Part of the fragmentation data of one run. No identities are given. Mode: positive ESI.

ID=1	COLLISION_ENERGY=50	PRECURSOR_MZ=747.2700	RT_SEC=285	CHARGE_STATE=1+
m/z  abundance
497.141  29
498.151  69
557.163  75
616.178  100

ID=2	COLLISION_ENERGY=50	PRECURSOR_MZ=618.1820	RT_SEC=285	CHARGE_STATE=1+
m/z  abundance
106.035  17
440.405  19
499.149  16
501.140  100
560.160  49

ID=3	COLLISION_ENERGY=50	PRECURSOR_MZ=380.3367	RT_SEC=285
m/z  abundance
53.015  95
62.576  100
72.390  87
122.388  92
179.305  100
221.496  94

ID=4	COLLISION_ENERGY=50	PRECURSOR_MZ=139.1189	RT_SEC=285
m/z  abundance
46.064  6
47.053  13
92.110  100
121.039  6
139.123  26

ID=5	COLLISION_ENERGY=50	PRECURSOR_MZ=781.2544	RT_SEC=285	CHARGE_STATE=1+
m/z  abundance
482.120  8
483.127  16
497.143  42
498.151  59
557.164  90
557.275  6
616.178  100
616.303  9

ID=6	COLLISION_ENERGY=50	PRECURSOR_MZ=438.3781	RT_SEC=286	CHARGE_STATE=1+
m/z  abundance
61.974  36
78.947  38
89.060  100
101.012  33
133.086  57

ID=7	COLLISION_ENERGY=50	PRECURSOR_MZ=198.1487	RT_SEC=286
m/z  abundance
55.251  33
70.476  37
81.287  36
83.508  36
92.324  33
112.914  38
153.139  52
198.150  100

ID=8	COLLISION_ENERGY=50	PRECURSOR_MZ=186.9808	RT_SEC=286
m/z  abundance
47.273  50
48.802  52
57.202  49
102.735  59
118.967  47
119.975  100

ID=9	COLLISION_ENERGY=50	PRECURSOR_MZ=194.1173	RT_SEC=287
m/z  abundance
58.065  46
135.033  24
135.044  100
194.118  67

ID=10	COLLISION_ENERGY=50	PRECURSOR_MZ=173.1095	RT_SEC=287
m/z  abundance
47.666  13
62.341  12
70.024  13
113.309  13
125.713  12
126.101  59
127.105  100
133.564  14

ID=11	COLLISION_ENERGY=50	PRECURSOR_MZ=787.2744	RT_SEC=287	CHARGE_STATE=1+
m/z  abundance
135.838  17
312.063  14
497.142  34
498.151  62
557.164  61
616.174  100

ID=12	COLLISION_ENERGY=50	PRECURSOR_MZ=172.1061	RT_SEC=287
m/z  abundance
109.074  10
126.101  100

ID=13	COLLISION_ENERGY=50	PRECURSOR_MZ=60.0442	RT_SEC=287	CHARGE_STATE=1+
m/z  abundance
43.018  36
60.044  100

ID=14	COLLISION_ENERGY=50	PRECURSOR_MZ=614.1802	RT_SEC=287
m/z  abundance
89.059  11
311.824  9
481.133  13
495.144  54
496.153  100
555.167  99
614.182  94

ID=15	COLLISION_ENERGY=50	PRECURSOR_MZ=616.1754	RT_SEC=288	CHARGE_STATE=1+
m/z  abundance
467.095  2
468.103  6
481.110  3
482.119  8
483.127  16
496.133  5
497.141  48
498.149  78
557.162  80
616.175  100

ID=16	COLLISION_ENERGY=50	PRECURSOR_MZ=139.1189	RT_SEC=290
m/z  abundance
46.064  4
47.053  13
92.110  100
139.122  10

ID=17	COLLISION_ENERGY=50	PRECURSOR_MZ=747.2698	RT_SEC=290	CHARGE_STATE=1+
m/z  abundance
211.760  13
221.828  11
263.177  11
279.303  12
497.145  44
498.148  54
557.161  90
615.222  11
616.174  100
630.526  12
735.217  11

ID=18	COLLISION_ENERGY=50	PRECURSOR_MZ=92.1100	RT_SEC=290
m/z  abundance
41.993  30
44.049  46
46.064  48
47.053  100
88.897  33
92.110  85

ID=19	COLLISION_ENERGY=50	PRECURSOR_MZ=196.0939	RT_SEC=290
m/z  abundance
60.092  79
94.119  84
153.153  100
189.883  75

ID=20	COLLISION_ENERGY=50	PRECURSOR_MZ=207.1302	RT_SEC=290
m/z  abundance
85.028  100
86.032  78
87.033  74
88.036  92

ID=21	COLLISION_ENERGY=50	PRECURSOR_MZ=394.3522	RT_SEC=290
m/z  abundance
52.906  76
87.906  67
89.060  100
384.112  85

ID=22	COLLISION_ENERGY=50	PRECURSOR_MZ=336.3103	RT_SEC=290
m/z  abundance
53.970  97
107.948  94
114.729  100
209.074  90

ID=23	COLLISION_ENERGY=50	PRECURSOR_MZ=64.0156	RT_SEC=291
m/z  abundance
44.345  100

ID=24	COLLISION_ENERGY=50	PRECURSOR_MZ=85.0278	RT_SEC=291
m/z  abundance
54.355  6
68.985  5
85.028  100

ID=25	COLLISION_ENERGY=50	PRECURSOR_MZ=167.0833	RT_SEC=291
m/z  abundance
104.057  11
120.081  14
121.084  100
132.053  3

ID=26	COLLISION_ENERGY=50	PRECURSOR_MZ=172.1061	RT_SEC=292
m/z  abundance
109.074  10
126.101  100

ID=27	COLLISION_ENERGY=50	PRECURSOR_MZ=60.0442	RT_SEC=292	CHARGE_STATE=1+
m/z  abundance
42.034  1
43.018  36
60.044  100

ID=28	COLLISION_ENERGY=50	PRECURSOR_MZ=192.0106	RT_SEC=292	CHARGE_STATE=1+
m/z  abundance
45.034  86
58.065  34
60.081  100
146.117  61

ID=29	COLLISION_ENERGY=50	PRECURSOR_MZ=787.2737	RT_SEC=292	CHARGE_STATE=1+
m/z  abundance
483.125  16
497.142  40
498.148  60
524.534  14
557.161  74
566.766  14
610.163  14
616.173  100

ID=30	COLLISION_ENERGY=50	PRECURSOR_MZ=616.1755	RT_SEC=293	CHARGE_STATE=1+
m/z  abundance
467.098  3
468.103  5
482.119  7
483.126  13
496.133  4
497.142  45
498.150  73
557.163  72
616.176  100

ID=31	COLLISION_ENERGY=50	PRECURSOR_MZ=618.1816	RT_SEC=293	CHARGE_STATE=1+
m/z  abundance
258.312  16
486.124  25
500.144  34
501.138  100
542.109  17
560.153  76

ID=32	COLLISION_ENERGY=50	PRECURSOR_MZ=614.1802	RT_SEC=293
m/z  abundance
77.039  9
228.229  10
231.234  8
348.778  9
466.108  12
480.125  11
481.128  14
493.713  11
495.145  51
496.155  83
515.221  11
555.166  69
614.184  100

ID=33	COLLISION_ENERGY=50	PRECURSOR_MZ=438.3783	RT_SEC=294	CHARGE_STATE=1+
m/z  abundance
58.536  80
71.116  82
89.060  100
89.599  100
89.911  100
153.607  77
237.479  84
243.939  99
258.596  79
266.433  80

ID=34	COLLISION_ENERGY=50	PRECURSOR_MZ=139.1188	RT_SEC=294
m/z  abundance
46.064  4
47.053  13
92.110  100
139.120  8

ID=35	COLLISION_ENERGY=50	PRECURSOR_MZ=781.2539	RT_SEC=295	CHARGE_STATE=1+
m/z  abundance
145.031  4
483.130  12
497.143  37
498.150  61
548.002  4
557.162  88
612.179  4
616.176  100

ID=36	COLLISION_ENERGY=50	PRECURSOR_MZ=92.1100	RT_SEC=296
m/z  abundance
42.034  22
44.049  22
46.064  50
47.053  100
92.110  65

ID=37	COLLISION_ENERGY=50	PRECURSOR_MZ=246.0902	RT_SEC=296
m/z  abundance
60.081  100
86.096  64
90.084  62
220.110  59
246.093  86

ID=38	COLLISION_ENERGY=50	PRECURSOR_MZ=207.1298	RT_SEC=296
m/z  abundance
85.029  98
86.032  100
87.033  84
88.036  48
175.197  30

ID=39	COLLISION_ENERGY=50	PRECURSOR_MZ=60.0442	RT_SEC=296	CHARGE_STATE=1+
m/z  abundance
42.034  1
43.018  37
60.044  100

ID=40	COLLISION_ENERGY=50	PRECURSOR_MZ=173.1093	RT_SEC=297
m/z  abundance
100.065  11
126.101  59
127.105  100

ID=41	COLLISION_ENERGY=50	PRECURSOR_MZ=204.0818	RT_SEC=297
m/z  abundance
60.081  13
85.028  100
145.049  7

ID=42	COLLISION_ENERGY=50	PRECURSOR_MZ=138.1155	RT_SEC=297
m/z  abundance
64.031  16
91.107  100
92.110  54

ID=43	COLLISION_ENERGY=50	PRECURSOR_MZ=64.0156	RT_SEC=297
m/z  abundance
53.463  100

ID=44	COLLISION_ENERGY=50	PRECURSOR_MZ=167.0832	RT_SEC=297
m/z  abundance
104.057  11
120.081  15
121.084  100

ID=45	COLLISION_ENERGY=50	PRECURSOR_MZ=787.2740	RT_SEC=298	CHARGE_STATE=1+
m/z  abundance
235.987  20
255.730  19
483.124  24
497.144  44
498.149  72
556.058  25
557.165  90
583.452  19
616.172  100

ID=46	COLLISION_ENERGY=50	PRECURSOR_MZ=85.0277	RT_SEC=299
m/z  abundance
57.033  9
78.366  4
85.028  100

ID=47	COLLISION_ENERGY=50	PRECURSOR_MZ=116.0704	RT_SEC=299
m/z  abundance
70.065  100
116.071  30

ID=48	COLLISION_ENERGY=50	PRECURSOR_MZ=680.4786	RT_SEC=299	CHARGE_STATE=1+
m/z  abundance
480.217  96
537.320  100

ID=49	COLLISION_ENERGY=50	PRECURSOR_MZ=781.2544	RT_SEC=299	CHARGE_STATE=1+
m/z  abundance
483.130  10
497.141  36
498.150  50
557.161  67
569.572  5
616.175  100

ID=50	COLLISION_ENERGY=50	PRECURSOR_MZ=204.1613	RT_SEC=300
m/z  abundance
60.081  14
85.028  100
144.102  3
145.049  8

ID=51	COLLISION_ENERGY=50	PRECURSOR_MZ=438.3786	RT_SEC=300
m/z  abundance
89.060  100
90.079  44
144.058  54
234.019  60
242.125  48
368.852  54

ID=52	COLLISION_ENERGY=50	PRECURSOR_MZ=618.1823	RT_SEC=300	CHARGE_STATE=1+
m/z  abundance
102.962  18
499.134  19
500.153  30
501.142  100
560.159  67

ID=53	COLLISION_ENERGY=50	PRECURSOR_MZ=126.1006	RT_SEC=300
m/z  abundance
67.937  2
97.074  2
99.090  6
109.074  31
126.101  100

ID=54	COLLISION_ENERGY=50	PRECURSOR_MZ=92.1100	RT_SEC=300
m/z  abundance
42.034  28
44.049  15
46.064  55
47.053  100
92.110  66

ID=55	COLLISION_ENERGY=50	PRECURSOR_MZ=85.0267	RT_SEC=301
m/z  abundance
40.537  4
43.863  4
45.065  5
45.619  4
48.733  5
57.034  7
66.327  4
72.619  4
76.643  5
85.028  100

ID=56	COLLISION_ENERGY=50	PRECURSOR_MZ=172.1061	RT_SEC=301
m/z  abundance
109.074  11
126.101  100

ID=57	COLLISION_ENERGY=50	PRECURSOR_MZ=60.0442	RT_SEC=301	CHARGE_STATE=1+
m/z  abundance
42.034  1
43.018  34
60.044  100

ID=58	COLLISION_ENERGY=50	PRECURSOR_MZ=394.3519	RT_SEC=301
m/z  abundance
72.430  75
90.239  67
92.405  71
96.784  82
103.071  75
204.018  67
205.422  100

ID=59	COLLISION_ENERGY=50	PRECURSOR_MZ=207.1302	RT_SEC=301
m/z  abundance
85.029  100
86.032  92
87.033  64
88.036  42
207.131  40

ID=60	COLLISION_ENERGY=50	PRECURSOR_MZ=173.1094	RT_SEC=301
m/z  abundance
42.492  21
45.779  19
49.123  24
79.351  32
126.101  62
127.105  100

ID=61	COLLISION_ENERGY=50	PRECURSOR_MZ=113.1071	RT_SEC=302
m/z  abundance
46.153  7
47.244  6
51.207  6
52.416  6
63.937  6
113.107  100

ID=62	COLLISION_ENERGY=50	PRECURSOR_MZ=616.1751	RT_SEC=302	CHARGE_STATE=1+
m/z  abundance
467.094  3
468.102  4
481.103  3
482.118  7
483.126  14
496.134  4
497.142  48
498.149  75
557.163  72
616.175  100

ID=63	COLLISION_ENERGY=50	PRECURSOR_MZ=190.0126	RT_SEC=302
m/z  abundance
53.196  88
53.834  88
58.489  85
105.228  92
186.239  100

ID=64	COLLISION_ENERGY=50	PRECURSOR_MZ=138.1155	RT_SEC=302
m/z  abundance
47.053  14
66.919  9
91.107  100
92.110  36

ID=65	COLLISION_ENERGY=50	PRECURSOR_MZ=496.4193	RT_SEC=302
m/z  abundance
132.947  88
207.982  88
298.060  98
315.285  100

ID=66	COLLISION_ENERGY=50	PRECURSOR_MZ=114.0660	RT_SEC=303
m/z  abundance
44.049  75
86.071  8
114.066  100

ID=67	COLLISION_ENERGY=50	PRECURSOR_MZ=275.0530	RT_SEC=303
m/z  abundance
52.123  100
68.192  82
126.395  94
142.134  87
150.183  89

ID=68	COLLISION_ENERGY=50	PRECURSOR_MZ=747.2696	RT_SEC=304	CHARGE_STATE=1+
m/z  abundance
107.114  3
273.250  3
468.113  4
482.116  5
483.128  11
484.137  4
497.141  38
498.150  54
557.162  78
616.176  100

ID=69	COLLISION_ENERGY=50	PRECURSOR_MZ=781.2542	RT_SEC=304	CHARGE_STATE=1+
m/z  abundance
138.837  22
281.841  21
498.154  65
500.568  26
557.164  90
616.173  100
646.953  23
688.294  23
701.830  23
713.697  24

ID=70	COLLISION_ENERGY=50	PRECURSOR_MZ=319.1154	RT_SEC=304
m/z  abundance
89.785  100
97.816  85
149.424  83
228.422  85
265.640  75

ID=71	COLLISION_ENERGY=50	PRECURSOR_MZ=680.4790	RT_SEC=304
m/z  abundance
214.797  100
216.930  85
373.914  87
457.967  84

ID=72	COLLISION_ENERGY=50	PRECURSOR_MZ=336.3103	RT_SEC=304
m/z  abundance
58.943  99
63.770  84
76.035  98
94.784  100

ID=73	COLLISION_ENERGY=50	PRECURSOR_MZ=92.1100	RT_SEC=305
m/z  abundance
42.034  14
44.049  16
46.064  50
47.053  100
92.110  61

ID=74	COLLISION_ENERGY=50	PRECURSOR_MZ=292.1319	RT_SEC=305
m/z  abundance
60.081  100
125.017  28
157.043  36
201.032  27
208.212  25

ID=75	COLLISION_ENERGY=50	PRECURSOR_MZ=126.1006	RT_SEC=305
m/z  abundance
88.203  8
109.075  33
126.101  100

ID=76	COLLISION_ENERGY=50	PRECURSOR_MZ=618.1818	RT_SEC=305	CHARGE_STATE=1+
m/z  abundance
332.201  12
337.951  14
500.142  16
501.138  100
560.161  58
613.379  14

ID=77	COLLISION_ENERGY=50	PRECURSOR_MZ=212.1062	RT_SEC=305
m/z  abundance
58.065  100
113.912  35
167.153  36
168.069  73

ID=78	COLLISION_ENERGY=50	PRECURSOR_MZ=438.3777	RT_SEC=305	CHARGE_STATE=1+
m/z  abundance
56.386  63
66.036  62
71.650  67
89.060  100
153.457  70
293.793  70

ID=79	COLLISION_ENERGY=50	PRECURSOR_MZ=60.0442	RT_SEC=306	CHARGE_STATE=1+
m/z  abundance
42.034  2
43.018  36
60.044  100

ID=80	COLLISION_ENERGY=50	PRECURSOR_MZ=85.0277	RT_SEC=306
m/z  abundance
44.050  6
57.034  8
76.894  5
85.028  100

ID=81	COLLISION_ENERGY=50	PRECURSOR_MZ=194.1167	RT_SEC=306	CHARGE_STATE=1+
m/z  abundance
47.951  29
58.065  42
72.985  34
119.966  34
135.044  100

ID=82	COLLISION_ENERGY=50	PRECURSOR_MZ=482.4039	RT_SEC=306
m/z  abundance
66.986  87
89.059  100
148.980  62
172.135  64
224.199  62

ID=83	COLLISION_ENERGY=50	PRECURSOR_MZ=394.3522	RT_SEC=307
m/z  abundance
69.975  99
191.218  88
213.111  100
298.159  91

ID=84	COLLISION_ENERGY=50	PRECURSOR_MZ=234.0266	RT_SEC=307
m/z  abundance
61.045  100
72.329  73
104.333  76
109.130  79
144.707  84
150.336  71
160.331  70

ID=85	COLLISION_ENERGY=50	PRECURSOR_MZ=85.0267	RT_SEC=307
m/z  abundance
46.717  5
57.034  8
64.195  6
65.783  6
85.028  100

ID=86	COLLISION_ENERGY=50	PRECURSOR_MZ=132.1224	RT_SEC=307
m/z  abundance
44.049  9
86.096  100

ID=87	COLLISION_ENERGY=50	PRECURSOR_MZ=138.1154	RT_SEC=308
m/z  abundance
47.053  14
91.107  100
92.110  30
114.941  6

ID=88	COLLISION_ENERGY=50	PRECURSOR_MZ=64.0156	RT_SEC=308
m/z  abundance
47.162  100
47.800  90
59.195  84
59.958  92

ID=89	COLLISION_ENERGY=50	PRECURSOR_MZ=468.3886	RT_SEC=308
m/z  abundance
51.376  94
63.370  87
72.888  86
89.408  96
123.159  95
228.421  100
235.300  89

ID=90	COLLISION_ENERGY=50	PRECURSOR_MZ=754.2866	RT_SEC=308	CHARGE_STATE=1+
m/z  abundance
139.153  39
339.953  37
466.564  48
497.144  56
557.162  71
616.182  100

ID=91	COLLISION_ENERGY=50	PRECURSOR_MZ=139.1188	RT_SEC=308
m/z  abundance
46.064  3
47.053  12
92.110  100
139.119  6

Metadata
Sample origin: Homo sapiens (uninfected)
Acquired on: Thermo Orbitrap Exploris 240
Treatment: vehicle (DMSO)
Material: red blood cells
Time: 12 h
Health: uninfected
Sample: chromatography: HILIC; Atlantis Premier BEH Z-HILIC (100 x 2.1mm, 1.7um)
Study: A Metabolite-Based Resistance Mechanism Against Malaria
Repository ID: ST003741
